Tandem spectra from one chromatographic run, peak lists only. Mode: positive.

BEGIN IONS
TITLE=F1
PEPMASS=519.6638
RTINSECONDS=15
126.054 23
138.055 99
144.066 28
158.998 23
168.066 43
186.076 30
204.087 31
261.028 75
279.039 100
321.050 20
END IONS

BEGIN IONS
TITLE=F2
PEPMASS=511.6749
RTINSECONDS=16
138.058 12
141.068 7
152.191 7
185.040 8
203.059 9
305.086 10
347.097 7
365.104 100
365.337 7
366.111 13
END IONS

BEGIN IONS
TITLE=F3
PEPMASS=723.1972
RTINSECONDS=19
381.080 100
382.083 13
383.080 15
END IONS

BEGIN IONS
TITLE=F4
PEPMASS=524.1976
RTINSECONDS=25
119.049 13
123.044 22
136.076 93
137.080 9
147.045 18
165.055 100
166.058 13
182.082 93
183.084 11
184.074 20
END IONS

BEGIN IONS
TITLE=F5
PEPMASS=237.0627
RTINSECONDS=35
102.947 34
113.082 33
118.944 31
123.043 34
141.058 34
156.986 33
157.070 33
177.056 35
179.005 31
196.109 100
END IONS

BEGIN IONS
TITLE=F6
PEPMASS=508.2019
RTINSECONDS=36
91.038 4
120.081 100
121.085 10
131.049 8
132.051 4
145.053 5
149.059 4
166.087 77
167.090 18
365.106 5
END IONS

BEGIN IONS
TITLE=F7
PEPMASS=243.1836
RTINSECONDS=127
77.040 8
81.070 13
84.082 23
93.070 5
95.088 8
102.091 100
103.096 5
123.117 35
124.122 6
128.106 11
END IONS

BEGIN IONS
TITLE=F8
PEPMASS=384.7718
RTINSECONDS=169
102.092 100
103.096 18
123.118 31
128.107 24
129.107 12
145.049 40
202.108 36
203.113 17
284.185 17
324.219 12
END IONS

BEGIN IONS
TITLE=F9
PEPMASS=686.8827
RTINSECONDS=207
119.082 100
156.075 30
183.150 47
211.146 55
212.103 29
230.114 99
252.111 32
334.188 28
413.733 37
448.230 29
END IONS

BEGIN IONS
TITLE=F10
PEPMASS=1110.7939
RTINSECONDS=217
183.150 26
189.125 17
211.146 21
286.177 100
287.177 25
385.241 14
785.487 5
960.866 5
999.505 5
1039.503 5
END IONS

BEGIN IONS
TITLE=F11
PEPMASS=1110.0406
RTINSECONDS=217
120.083 9
183.151 33
189.123 9
211.145 29
219.116 8
240.130 7
286.176 100
287.180 22
348.147 6
477.195 6
END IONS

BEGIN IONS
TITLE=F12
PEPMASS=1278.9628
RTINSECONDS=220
211.143 10
286.180 23
680.824 11
839.052 14
858.897 12
858.982 11
991.222 10
1220.805 12
1272.877 10
1278.951 100
END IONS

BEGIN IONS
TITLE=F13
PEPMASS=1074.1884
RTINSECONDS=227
183.150 18
189.124 9
211.146 21
215.143 4
244.097 7
286.177 100
287.179 11
288.179 7
385.244 7
774.988 4
END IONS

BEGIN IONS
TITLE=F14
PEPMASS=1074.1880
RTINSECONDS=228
169.140 7
183.151 19
185.167 6
189.127 7
211.143 23
212.145 6
286.176 100
286.225 8
287.179 16
385.246 6
END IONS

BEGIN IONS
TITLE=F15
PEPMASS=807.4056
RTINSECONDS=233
87.100 12
183.147 29
185.160 16
189.127 16
211.146 52
286.178 100
287.179 20
302.131 15
611.280 11
801.867 21
END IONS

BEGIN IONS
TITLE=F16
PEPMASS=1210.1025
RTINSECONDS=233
159.115 19
183.150 18
204.090 18
211.144 35
284.162 15
286.177 100
287.175 32
385.243 17
401.231 26
731.292 16
END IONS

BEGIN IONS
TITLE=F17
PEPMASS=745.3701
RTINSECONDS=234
183.151 71
184.154 32
189.125 21
211.146 64
227.070 19
242.076 19
286.177 100
287.176 39
347.116 22
495.719 18
END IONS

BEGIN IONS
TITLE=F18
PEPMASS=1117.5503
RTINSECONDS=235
138.058 20
211.146 17
286.177 100
287.178 24
302.174 14
385.244 12
692.243 13
841.880 12
850.363 20
974.967 13
END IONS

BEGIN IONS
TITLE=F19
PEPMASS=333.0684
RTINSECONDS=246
118.089 7
124.114 13
127.046 7
145.110 8
176.950 8
196.981 7
230.993 8
249.150 13
256.174 7
333.066 100
END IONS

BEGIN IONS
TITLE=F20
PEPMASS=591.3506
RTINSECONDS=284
117.069 4
155.088 3
191.088 3
218.107 4
233.134 23
234.136 3
278.191 100
278.234 5
279.194 23
280.201 3
END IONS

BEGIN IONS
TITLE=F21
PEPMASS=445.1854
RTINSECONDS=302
105.071 8
119.088 15
121.104 9
133.064 100
134.072 18
135.082 10
177.015 9
243.115 9
297.131 18
336.024 9
END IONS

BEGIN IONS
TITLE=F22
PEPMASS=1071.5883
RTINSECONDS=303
110.070 31
115.089 33
183.153 44
198.124 48
211.144 66
226.120 100
240.096 32
327.163 33
353.200 28
354.174 36
END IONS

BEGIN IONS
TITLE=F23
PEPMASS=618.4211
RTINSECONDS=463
247.205 100
267.944 50
269.941 46
291.230 83
393.968 49
413.963 46
414.040 43
477.989 43
540.007 59
618.421 69
END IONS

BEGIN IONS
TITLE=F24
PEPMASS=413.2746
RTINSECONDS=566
80.950 15
106.065 14
189.019 33
190.025 18
210.083 13
301.149 100
302.151 22
302.198 14
411.490 16
413.275 77
END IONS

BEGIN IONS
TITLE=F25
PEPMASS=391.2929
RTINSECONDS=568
96.093 8
115.963 8
119.086 8
139.082 8
149.027 100
150.029 26
185.893 11
197.016 8
245.230 8
391.297 14
END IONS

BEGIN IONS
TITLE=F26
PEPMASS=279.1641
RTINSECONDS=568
79.058 7
91.057 7
121.031 8
124.088 8
149.027 100
155.107 7
191.092 12
204.093 7
219.061 12
265.107 7
END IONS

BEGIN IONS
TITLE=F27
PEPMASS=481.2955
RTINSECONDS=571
107.975 9
136.078 10
147.045 9
185.077 9
198.114 10
236.072 9
242.297 11
343.233 13
365.112 14
481.295 100
END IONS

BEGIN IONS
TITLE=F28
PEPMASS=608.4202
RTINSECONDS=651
109.064 5
111.125 5
275.118 5
277.221 7
283.171 5
309.243 5
331.225 25
332.225 5
570.240 6
608.421 100
END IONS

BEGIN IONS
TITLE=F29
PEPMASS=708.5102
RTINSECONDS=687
439.202 18
495.265 91
496.267 21
551.327 100
552.330 35
607.390 92
608.394 53
609.397 12
663.450 81
664.457 33
END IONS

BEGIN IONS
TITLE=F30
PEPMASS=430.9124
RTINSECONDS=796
158.966 40
163.147 11
177.090 11
223.136 13
244.104 11
346.141 19
347.100 11
365.104 100
366.107 16
428.311 13
END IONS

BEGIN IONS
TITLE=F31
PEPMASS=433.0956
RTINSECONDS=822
90.977 15
135.001 9
158.963 13
167.012 9
275.204 9
294.934 8
347.153 8
365.107 100
366.112 13
431.373 8
END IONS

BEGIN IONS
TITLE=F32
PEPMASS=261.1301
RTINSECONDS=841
105.073 12
123.040 8
147.077 9
149.059 10
164.110 10
179.113 9
189.090 11
220.169 9
245.153 11
261.129 100
END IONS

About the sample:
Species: Homo sapiens
Acquired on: maXis
Run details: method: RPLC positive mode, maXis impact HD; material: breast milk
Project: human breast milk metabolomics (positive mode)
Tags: breast milk, prenatal, drugs
